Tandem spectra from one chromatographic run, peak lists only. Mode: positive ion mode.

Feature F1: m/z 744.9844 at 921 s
- Top: 664.3696
- Mid: 407.0565 442.0217 663.2791 666.3167 726.3968
- Low: 248.9602 308.7422 356.9904 376.0240 390.9590 463.0523 493.0846 518.0217 557.2100 586.4594 607.1629 608.3250 610.2646 642.1780 643.4280 645.7842 649.1821 663.4429 665.3819 698.3655 725.3311 743.3444

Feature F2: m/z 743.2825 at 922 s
- Top: 663.4191
- High: 664.3847
- Mid: 607.3048 723.4393 741.5684
- Low: 192.9598 339.8657 358.9594 366.9597 421.1159 463.1110 465.0219 473.3210 486.2101 513.2404 515.1155 517.2276 608.2437 619.4597 664.0591 664.8401 665.3772 691.5537 697.4592 724.4449 725.5295

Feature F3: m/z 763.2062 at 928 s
- Top: 548.1898 682.0669 682.4192
- High: 414.0457 529.1894 530.2621 681.2953
- Mid: 299.2093 335.0625 364.9904 504.9592 511.2724 531.1369 531.3360 542.4288 543.3080 547.2622 549.2547 561.2408 603.2408 609.2736 647.3968 648.2184 663.2808 704.0955 734.4915 743.3035 745.5698

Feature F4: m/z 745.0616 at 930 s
- Top: 664.3849
- Mid: 608.2488 663.2518 664.0342 665.1774 686.3350 687.4282
- Low: 223.0841 400.0219 418.9905 441.1923 463.0565 464.1140 532.5938 555.7092 606.6161 608.6001 618.0623 663.4794 665.3549 680.3980 681.3035 700.4484 700.6518 717.6180 725.5468 729.3973 743.3034

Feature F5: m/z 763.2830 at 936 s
- Top: 517.3655 619.1469 682.1566 693.5102 707.3349
- High: 433.9903 437.0845 491.1464 530.2792 547.1470 549.0582 561.4587 575.2728 591.4277 623.3040 659.5103 678.4279 681.4294 682.3282 682.5346 683.3068 689.3309 703.4901 717.5217 743.4061 744.2715 744.6494
- Mid: 719.4289

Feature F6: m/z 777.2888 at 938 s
- Top: 696.3388
- High: 363.9844 475.0980 703.3032 731.4983 775.5023
- Mid: 333.1470 366.8661 421.0072 432.7102 464.0562 465.1158 475.9234 476.1805 478.2093 523.1156 546.2717 554.5256 571.5984 579.5530 588.4359 617.5841 635.4280 694.8315 697.2512 757.4403 759.3696 759.7142

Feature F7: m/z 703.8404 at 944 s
- Top: 418.9225 569.2451
- High: 570.2743 621.3207 623.2416
- Mid: 256.9472 284.9077 420.0039 569.3989 622.2661
- Low: 262.9286 376.8969 391.0649 413.0842 448.0533 478.0846 489.3657 503.0219 532.4198 536.2097 571.3185 615.5583 643.3036 656.4900 659.3969 667.5236 672.4086 687.2533

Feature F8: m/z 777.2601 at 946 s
- Top: 659.4692 689.4705 691.3659
- High: 495.3655 499.8970 520.2109 561.3036 586.3665 587.3994 588.2227 603.5217 605.3544 609.3035 640.2409 653.3660 654.3970 687.3665 694.9223 695.2043 695.9277 730.4906 761.4512 775.7571
- Mid: 249.0383 433.0220 575.1786 705.4280 709.5532

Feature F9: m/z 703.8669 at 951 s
- Top: 418.9068 569.2878
- High: 243.9873 621.2902 622.0639 622.2864 623.2585 702.2720
- Mid: 284.9320 309.0856 364.0124 425.0844 463.1470 466.0889 503.1422 526.3654 531.3030 635.3655 660.1161 684.7087
- Low: 387.1453 483.1463 497.0213 505.0225 515.3344 544.3334 667.2756 685.5529

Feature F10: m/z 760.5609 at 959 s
- Top: 681.3179
- High: 682.3081
- Mid: 561.1968
- Low: 398.9905 503.1376 560.8936 570.1468 587.2474 635.3996 662.6639 663.4592 664.3029 671.5533 679.8345 683.0542 690.3652 692.5901 713.4280 717.3655 741.6332

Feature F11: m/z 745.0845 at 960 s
- Top: 664.3698
- Mid: 463.1101 487.2729 608.3188 645.3522 664.9333 665.3317 677.4537 743.3768
- Low: 236.9287 247.9592 412.9908 433.1407 434.1779 478.3661 489.2408 573.3298 617.3350 624.3666 659.4595 662.6780 663.2650 663.4653 665.5644 666.3654 678.4022 727.4572 728.5843

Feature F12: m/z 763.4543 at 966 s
- Top: 683.3272
- High: 304.8655 505.1469 559.3658 610.4592 633.1780 660.3981 681.0872 681.3912 682.2652 684.3591
- Mid: 212.1154 228.0842 406.0833 480.1334 482.2433 507.1471 531.2405 563.2092 582.4914 649.5215 654.3300 680.3661 699.4421 718.6154 727.4279 745.6149 761.5218

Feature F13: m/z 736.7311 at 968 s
- Top: 538.3883
- High: 276.1108 539.3893 556.3947
- Mid: 259.1026 456.1263 480.2304 557.4099 558.3997 559.4440 574.4009
- Low: 235.9797 277.1408 280.1856 376.0825 457.1685 474.2485 475.2270 498.2428 526.4049 540.2804 540.4621 575.3716 615.3475 616.3840 654.2296 655.2800 718.5332

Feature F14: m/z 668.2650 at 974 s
- Top: 586.3195 587.3390
- Mid: 588.3165
- Low: 589.2617 665.5201

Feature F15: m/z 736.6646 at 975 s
- Top: 538.4066 556.4957
- High: 456.2216 480.2398 574.3810 615.3105
- Mid: 268.9911 287.2094 311.2405 388.1809 453.1333 457.0864 474.2264 527.4321 539.2799 540.4070 557.2560 558.3710 591.3661 616.4554 654.3119 655.2664 718.6480
- Low: 279.9838 280.2056 539.4412 719.3438 720.4014

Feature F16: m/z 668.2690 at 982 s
- Top: 587.4193
- High: 258.9593 311.1467 564.3971 584.3356 588.3980 610.2092 648.4283
- Mid: 203.0822 286.9276 313.0217 399.0219 440.1771 495.1788 557.0852 586.1298 586.3848 597.2698 621.3952 624.4907 630.2093 666.4456
- Low: 392.9892 463.0231 487.1774 511.2085 588.1453 623.1722

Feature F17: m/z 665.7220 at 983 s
- Top: 586.3557
- High: 587.2711
- Low: 329.1156 382.1770 409.0215 410.8967 439.1400 493.0210 495.4277 496.3033 505.0479 519.0532 549.2427 588.3403 588.9678 603.2717 608.2435 608.4934 609.3685 620.0854 620.3103 649.3655

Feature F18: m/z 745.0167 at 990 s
- Top: 664.3554
- Mid: 462.9969 663.3577 665.3125
- Low: 291.0218 309.1160 404.8969 426.9942 433.0932 452.1153 464.1486 519.1471 524.1777 545.3362 605.3032 605.8176 608.2936 609.2084 618.3653 633.2408 647.4283 655.1169 666.2723 666.5380 675.6156 725.4280 728.4568 743.4950

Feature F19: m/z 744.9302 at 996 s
- Top: 664.3002
- Mid: 434.0597 459.1156 463.1673 489.0885 608.2560 665.2131 665.3873 726.7098 727.5918
- Low: 325.0533 336.0218 445.0841 446.9283 455.1781 510.1784 561.2527 573.4592 575.2094 601.3386 614.4612 656.3345 663.2376 663.4875 663.9999 700.4598 711.7418 743.3444

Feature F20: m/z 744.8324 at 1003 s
- Top: 664.3080
- Mid: 397.0845 434.0590 460.1275 463.0257 464.1986 551.0555 571.1471 574.1155 609.2842 616.4905 663.3375 665.1467 698.2094 709.6782 727.5789 729.8968
- Low: 335.0529 406.1467 449.1779 489.0218 533.2406 608.3495 659.4911 665.4288 671.5249 707.5214 725.3094

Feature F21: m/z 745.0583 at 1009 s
- Top: 664.3352
- High: 463.2162
- Mid: 462.0224 465.1490 468.8988 475.2093 487.0530 490.0531 491.2426 585.3035 586.3966 608.3363 616.4292 661.1581 663.2692 665.2858 707.2406 709.3458 719.9905 743.3595
- Low: 357.1179 390.8342 517.2053 531.0222 576.9591 608.1475 680.9614 729.3965

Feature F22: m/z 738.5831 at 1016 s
- Top: 558.4328
- High: 276.1660 576.4124
- Mid: 259.0657 559.4319 560.4529 577.4193
- Low: 260.0524 260.2485 267.8350 277.0820 278.0844 300.1682 323.1154 385.1263 396.0681 541.3345 546.1788 561.2708 561.4778 562.4204 635.1792 635.4034 655.3425 676.3029 691.4318 694.2408 718.3345

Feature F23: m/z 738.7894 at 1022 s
- Top: 558.4305
- High: 276.1317 576.3292
- Mid: 259.0998 277.0961 559.3960 560.4052 577.3521
- Low: 247.2098 259.9767 294.1451 299.8657 300.1599 301.1790 378.0392 396.2045 546.3721 560.5154 561.3802 576.5641 720.7029

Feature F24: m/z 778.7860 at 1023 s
- Top: 496.1553
- High: 497.2018 598.4384 760.5532
- Mid: 300.7097 332.0548 348.1314 484.2406 506.0947 509.1790 607.2247 616.4875 617.4022 661.3528 721.3978 731.5258 759.4529 761.3889
- Low: 454.1156 463.2570 489.1804 505.1779 521.1416 571.3973 591.1470 631.1481 635.3384 664.4907

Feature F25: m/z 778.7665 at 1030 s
- Top: 496.1182 616.4869
- High: 598.3713 760.4553
- Mid: 348.2324 401.2092 481.1154 497.1069 498.0085 504.1782 506.1675 521.2740 523.9757 598.5095 599.4468 600.3506 603.4637 617.6180 621.5928 661.4672 679.2097 680.2578 731.1783 733.6809 759.7723 761.6055
- Low: 677.3029 695.1134

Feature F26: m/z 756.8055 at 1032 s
- Top: 738.5151
- High: 576.4115 739.4872
- Mid: 577.4431
- Low: 559.4391 577.0254 737.5914

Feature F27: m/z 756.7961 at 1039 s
- Top: 738.5093
- High: 739.5062
- Mid: 576.4242 577.4155
- Low: 558.3365 559.4160 737.6565

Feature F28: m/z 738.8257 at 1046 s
- Top: 558.3529
- High: 276.1041 559.4706
- Mid: 259.1105 277.0943 300.0200 560.4089 576.3973
- Low: 259.7115 260.0399 260.9667 294.2274 313.0846 342.8681 344.2091 533.3655 546.3700 560.6011 561.4899 576.1514 577.4026 577.5497 639.4286 676.3031 702.2117 716.2722 716.5876 721.1890

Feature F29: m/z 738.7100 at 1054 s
- Top: 558.4182
- High: 276.1240 559.3549 560.4636
- Mid: 259.0630 300.1288 539.3970 563.2409 576.2490 576.4607 577.4784 714.6716 720.3693
- Low: 207.1155 260.1188 261.1467 277.2023 282.2406 331.1465 514.5845 538.5225 561.5894 562.3059 576.8424 599.2720 694.6608 721.5853 722.0651

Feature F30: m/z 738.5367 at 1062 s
- Top: 558.4349
- High: 560.4247 609.3519 717.6782 719.2639 719.8038
- Mid: 276.1880 280.2404 293.9905 300.2715 301.0530 358.9589 377.6781 396.1487 456.2412 471.0842 560.1801 561.2410 576.4589 621.4595 654.7407 657.1469 715.9904 716.6193 717.9412 718.9881 724.5533 736.8217

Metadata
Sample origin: Fungi
MS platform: amaZon X
Study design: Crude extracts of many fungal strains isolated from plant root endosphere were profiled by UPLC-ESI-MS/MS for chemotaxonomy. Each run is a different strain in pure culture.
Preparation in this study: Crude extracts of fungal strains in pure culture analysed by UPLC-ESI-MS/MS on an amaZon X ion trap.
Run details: method: UPLC-ESI-MS/MS, amaZon X; setting: root endosphere isolate; material: crude extract of pure fungal culture
Data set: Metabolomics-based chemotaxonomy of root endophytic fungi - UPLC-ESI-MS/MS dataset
